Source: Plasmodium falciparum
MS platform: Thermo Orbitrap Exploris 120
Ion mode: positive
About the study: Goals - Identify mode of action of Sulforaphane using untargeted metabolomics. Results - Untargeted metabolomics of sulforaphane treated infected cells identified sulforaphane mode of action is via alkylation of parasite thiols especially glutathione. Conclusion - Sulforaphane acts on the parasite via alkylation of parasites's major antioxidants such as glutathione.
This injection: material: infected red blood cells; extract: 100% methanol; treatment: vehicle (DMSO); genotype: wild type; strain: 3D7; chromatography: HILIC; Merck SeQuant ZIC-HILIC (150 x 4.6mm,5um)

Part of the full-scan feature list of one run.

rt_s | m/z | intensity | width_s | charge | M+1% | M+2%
177 | 701.560 | 3.3e6 | 45 | - | - | -
177 | 675.544 | 3.2e6 | 40 | - | - | -
178 | 718.539 | 5.0e6 | 54 | - | - | -
178 | 744.555 | 4.0e6 | 53 | - | - | -
179 | 760.585 | 1.7e8 | 51 | - | - | -
179 | 703.575 | 1.6e7 | 48 | - | - | -
179 | 733.558 | 1.5e7 | 52 | - | - | -
179 | 84.510 | 7.4e6 | 51 | - | - | -
179 | 772.586 | 3.4e6 | 46 | - | - | -
180 | 706.539 | 4.6e6 | 50 | - | - | -
183 | 761.589 | 8.0e7 | 50 | 1 | 25 | -
183 | 786.601 | 2.7e7 | 51 | - | - | -
183 | 704.579 | 6.4e6 | 49 | - | - | -
183 | 747.574 | 5.9e6 | 51 | - | - | -
184 | 774.603 | 5.4e6 | 58 | - | - | -
184 | 810.601 | 4.9e6 | 52 | - | - | -
184 | 84.622 | 3.5e6 | 48 | - | - | -
185 | 789.620 | 6.7e6 | 107 | - | - | -
189 | 788.617 | 1.4e7 | 108 | - | - | -
189 | 787.605 | 1.3e7 | 50 | - | - | -
190 | 387.249 | 8.1e6 | 27 | - | - | -
190 | 735.574 | 4.1e6 | 52 | - | - | -
192 | 207.159 | 6.2e7 | 15 | 1 | 11 | -
192 | 224.186 | 2.1e7 | 14 | 1 | 9 | -
192 | 228.196 | 3.8e6 | 24 | - | - | -
193 | 151.096 | 3.3e6 | 14 | - | - | -
195 | 251.185 | 1.0e7 | 17 | 1 | 13 | -
204 | 340.260 | 5.0e7 | 15 | 2 | 42 | -
205 | 679.512 | 8.7e7 | 24 | 1 | 41 | 8
205 | 75.502 | 4.1e6 | 23 | - | - | -
207 | 344.228 | 4.0e6 | 5 | - | - | -
208 | 453.344 | 2.9e8 | 5 | 1 | 27 | 4
208 | 470.370 | 1.5e7 | 5 | 1 | 23 | -
208 | 300.202 | 6.6e6 | 4 | 1 | 11 | -
208 | 413.288 | 6.1e6 | 5 | 2 | 40 | -
209 | 599.402 | 4.1e7 | 4 | 1 | 32 | 7
209 | 476.250 | 2.4e7 | 5 | 1 | 22 | 3
209 | 239.149 | 9.2e6 | 4 | - | - | -
209 | 636.335 | 8.5e6 | 4 | 1 | 30 | -
209 | 361.140 | 7.2e6 | 4 | - | - | -
209 | 372.249 | 6.5e6 | 4 | 1 | 23 | -
209 | 530.282 | 1.7e7 | 5 | 1 | 27 | -
210 | 373.233 | 2.0e8 | 7 | 1 | 20 | 2
210 | 462.349 | 1.4e7 | 7 | 2 | 52 | -
211 | 227.175 | 7.7e7 | 16 | 1 | 13 | 1
213 | 212.095 | 3.2e7 | 5 | - | - | -
213 | 697.523 | 4.3e6 | 18 | 1 | 44 | 10
214 | 349.265 | 1.0e7 | 18 | 2 | 36 | -
214 | 171.113 | 3.2e6 | 78 | - | - | -
216 | 84.510 | 4.8e6 | 8 | - | - | -
220 | 195.123 | 3.3e6 | 27 | 1 | 8 | -
221 | 212.095 | 3.7e7 | 67 | 1 | 7 | -
241 | 117.139 | 3.8e6 | 81 | - | - | -
257 | 79.021 | 8.5e6 | 11 | - | - | -
264 | 79.021 | 1.4e7 | 11 | - | - | -
266 | 79.021 | 1.3e7 | 5 | - | - | -
275 | 79.021 | 1.9e7 | 4 | - | - | -
280 | 79.021 | 2.8e7 | 10 | - | - | -
282 | 79.021 | 2.6e7 | 5 | - | - | -
283 | 212.095 | 2.7e7 | 7 | - | - | -
289 | 79.021 | 3.6e7 | 3 | - | - | -
293 | 79.021 | 3.9e7 | 9 | - | - | -
296 | 212.095 | 2.1e7 | 18 | - | - | -
303 | 79.021 | 2.9e7 | 5 | - | - | -
305 | 79.021 | 3.2e7 | 11 | - | - | -
307 | 79.021 | 3.0e7 | 5 | - | - | -
321 | 876.801 | 4.4e6 | 70 | 1 | 62 | 21
322 | 874.786 | 3.2e6 | 71 | - | - | -
324 | 79.021 | 3.5e7 | 17 | - | - | -
328 | 79.021 | 3.4e7 | 5 | - | - | -
332 | 79.021 | 3.5e7 | 6 | - | - | -
339 | 79.021 | 3.3e7 | 7 | - | - | -
350 | 130.159 | 5.2e6 | 45 | 1 | 9 | -
354 | 401.265 | 7.8e6 | 53 | - | - | -
354 | 815.700 | 4.5e6 | 44 | 1 | 51 | -
356 | 79.021 | 3.8e7 | 17 | - | - | -
358 | 75.613 | 9.5e6 | 4 | - | - | -
359 | 484.386 | 4.8e6 | 5 | - | - | -
360 | 453.343 | 1.8e9 | 5 | 1 | 27 | 4
360 | 387.249 | 1.6e8 | 5 | 1 | 21 | 2
360 | 470.370 | 9.1e7 | 5 | 1 | 26 | 3
360 | 75.502 | 4.3e7 | 4 | - | - | -
360 | 613.417 | 1.7e7 | 5 | 1 | 29 | 7
360 | 671.724 | 4.6e6 | 5 | - | - | -
360 | 689.234 | 3.5e6 | 5 | - | - | -
360 | 693.938 | 3.4e6 | 6 | - | - | -
360 | 649.811 | 3.3e6 | 4 | - | - | -
361 | 679.512 | 9.0e8 | 5 | 1 | 41 | 10
361 | 75.613 | 1.7e7 | 4 | - | - | -
361 | 645.408 | 3.6e6 | 5 | - | - | -
361 | 75.725 | 3.5e6 | 5 | - | - | -
362 | 227.175 | 2.8e8 | 5 | 1 | 12 | 1
362 | 696.538 | 3.1e7 | 5 | 1 | 44 | 8
362 | 530.282 | 1.3e7 | 4 | 1 | 30 | -
362 | 475.326 | 1.2e7 | 6 | 1 | 23 | -
362 | 355.063 | 6.5e6 | 4 | - | - | -
362 | 905.680 | 4.5e6 | 4 | 1 | 53 | -
362 | 680.430 | 3.2e6 | 6 | - | - | -
363 | 453.845 | 1.8e7 | 6 | 1 | 8 | -
363 | 476.250 | 1.5e7 | 5 | 1 | 28 | -
363 | 701.494 | 1.4e7 | 5 | 1 | 41 | 6
363 | 202.078 | 7.6e6 | 6 | 1 | 19 | -
363 | 81.017 | 7.5e6 | 5 | - | - | -
363 | 332.331 | 4.3e6 | 5 | 1 | 28 | -
363 | 298.097 | 3.6e6 | 5 | - | - | -
363 | 80.025 | 3.2e6 | 5 | - | - | -
364 | 340.259 | 1.6e8 | 15 | 2 | 41 | -
364 | 599.402 | 6.4e6 | 17 | 1 | 38 | 7
364 | 413.289 | 4.4e6 | 4 | 2 | 37 | -
368 | 130.159 | 9.8e6 | 6 | - | - | -
375 | 170.081 | 2.4e7 | 4 | - | - | -
375 | 130.159 | 9.9e6 | 9 | 1 | 8 | -
379 | 75.502 | 3.4e6 | 12 | - | - | -
380 | 152.071 | 4.3e6 | 11 | 1 | 9 | -
381 | 170.081 | 6.5e7 | 10 | 1 | 9 | 1
399 | 247.144 | 3.7e7 | 15 | 1 | 16 | 1
399 | 188.071 | 5.3e6 | 12 | 1 | 14 | -
421 | 302.150 | 8.2e6 | 24 | - | - | -
421 | 171.113 | 3.4e6 | 10 | - | - | -
426 | 215.139 | 5.5e6 | 30 | 1 | 12 | -
431 | 75.502 | 3.4e6 | 36 | - | - | -
431 | 171.113 | 3.4e6 | 16 | - | - | -
435 | 414.235 | 4.1e6 | 17 | 1 | 18 | -
437 | 218.139 | 5.0e6 | 16 | 1 | 13 | -
439 | 171.113 | 3.5e6 | 10 | - | - | -
443 | 241.155 | 5.0e6 | 17 | 1 | 13 | -
445 | 373.233 | 3.5e7 | 31 | 1 | 20 | 2
446 | 75.502 | 3.4e6 | 20 | - | - | -
450 | 343.198 | 6.6e6 | 18 | - | - | -
450 | 171.113 | 3.3e6 | 10 | - | - | -
452 | 349.265 | 3.4e6 | 30 | 2 | 40 | -
453 | 212.095 | 6.5e7 | 94 | 1 | 7 | 1
459 | 294.155 | 3.3e6 | 21 | 1 | 13 | -
463 | 450.194 | 2.0e7 | 32 | - | - | -
464 | 75.502 | 3.5e6 | 22 | - | - | -
465 | 655.297 | 3.7e6 | 21 | 1 | 28 | -
465 | 253.085 | 3.5e6 | 22 | 1 | 8 | -
466 | 417.198 | 1.2e7 | 36 | 1 | 20 | -
466 | 451.198 | 3.3e6 | 32 | - | - | -
470 | 166.086 | 3.7e7 | 10 | 1 | 9 | -
470 | 404.185 | 2.5e7 | 12 | 1 | 19 | 4
470 | 120.081 | 5.8e6 | 12 | 1 | 10 | -
470 | 224.128 | 4.6e6 | 31 | 1 | 14 | -
477 | 239.098 | 1.1e7 | 10 | - | - | -
477 | 440.251 | 5.4e6 | 35 | - | - | -
480 | 137.046 | 7.9e7 | 12 | 1 | 5 | -
480 | 375.145 | 4.2e6 | 11 | 1 | 15 | -
483 | 132.102 | 6.1e6 | 5 | - | - | -
485 | 240.109 | 1.6e8 | 13 | - | - | -
489 | 239.112 | 1.4e7 | 10 | 1 | 9 | -
489 | 86.096 | 6.6e6 | 5 | - | - | -
490 | 239.089 | 4.4e6 | 7 | - | - | -
491 | 240.109 | 2.0e8 | 5 | - | - | -
491 | 204.123 | 1.8e7 | 20 | 1 | 10 | -
494 | 239.098 | 2.2e7 | 18 | - | - | -
495 | 240.109 | 2.2e8 | 5 | 1 | 1 | -
495 | 132.102 | 4.8e7 | 15 | 1 | 7 | -
495 | 86.096 | 1.0e7 | 12 | 1 | 6 | -
495 | 79.479 | 5.9e6 | 15 | - | - | -
496 | 370.201 | 3.9e7 | 15 | 1 | 14 | 4
496 | 239.092 | 4.4e6 | 22 | - | - | -
497 | 846.398 | 3.2e6 | 16 | - | - | -
499 | 239.114 | 2.1e7 | 23 | 1 | 6 | 86
499 | 239.098 | 1.8e7 | 10 | - | - | -
499 | 834.353 | 1.1e7 | 30 | - | - | -
499 | 477.187 | 5.3e6 | 28 | - | - | -
500 | 240.103 | 1.2e7 | 37 | - | - | -
502 | 239.106 | 2.9e9 | 35 | 1 | 8 | 5
502 | 477.205 | 9.1e8 | 33 | 1 | 18 | 8
502 | 715.304 | 1.6e8 | 30 | 1 | 28 | 11
502 | 953.904 | 1.1e7 | 31 | 2 | 173 | -
502 | 202.078 | 1.0e7 | 35 | - | - | -
502 | 79.479 | 7.4e6 | 10 | - | - | -
502 | 834.854 | 6.9e6 | 33 | 2 | 88 | -
503 | 953.403 | 4.2e7 | 30 | 1 | 45 | 20
503 | 239.099 | 2.0e7 | 14 | - | - | -
504 | 239.121 | 4.2e6 | 11 | - | - | -
505 | 240.109 | 2.3e8 | 9 | - | - | -
505 | 239.098 | 2.5e7 | 16 | - | - | -
505 | 239.119 | 4.5e6 | 29 | - | - | -
508 | 118.086 | 8.7e6 | 5 | - | - | -
511 | 212.095 | 2.7e7 | 29 | - | - | -
513 | 284.164 | 4.7e6 | 62 | - | - | -
515 | 86.096 | 2.3e7 | 5 | - | - | -
516 | 370.201 | 5.6e7 | 11 | 1 | 15 | 4
516 | 187.108 | 4.5e6 | 5 | - | - | -
517 | 132.102 | 8.9e7 | 6 | 1 | 6 | -
517 | 118.086 | 3.3e7 | 8 | 1 | 5 | -
520 | 132.102 | 1.2e8 | 8 | 1 | 7 | -
520 | 118.086 | 3.5e7 | 6 | 1 | 5 | -
520 | 86.096 | 3.3e7 | 8 | 1 | 5 | -
520 | 187.108 | 1.1e7 | 4 | - | - | -
524 | 384.188 | 5.6e6 | 14 | - | - | -
525 | 212.095 | 1.1e8 | 58 | - | - | -
525 | 453.845 | 4.2e6 | 166 | - | - | -
526 | 373.233 | 1.4e7 | 153 | 1 | 18 | -
531 | 171.113 | 3.6e6 | 70 | - | - | -
532 | 224.128 | 3.7e6 | 39 | - | - | -
535 | 150.058 | 3.2e7 | 13 | 1 | 5 | 4
535 | 133.032 | 4.3e6 | 8 | 1 | 5 | -
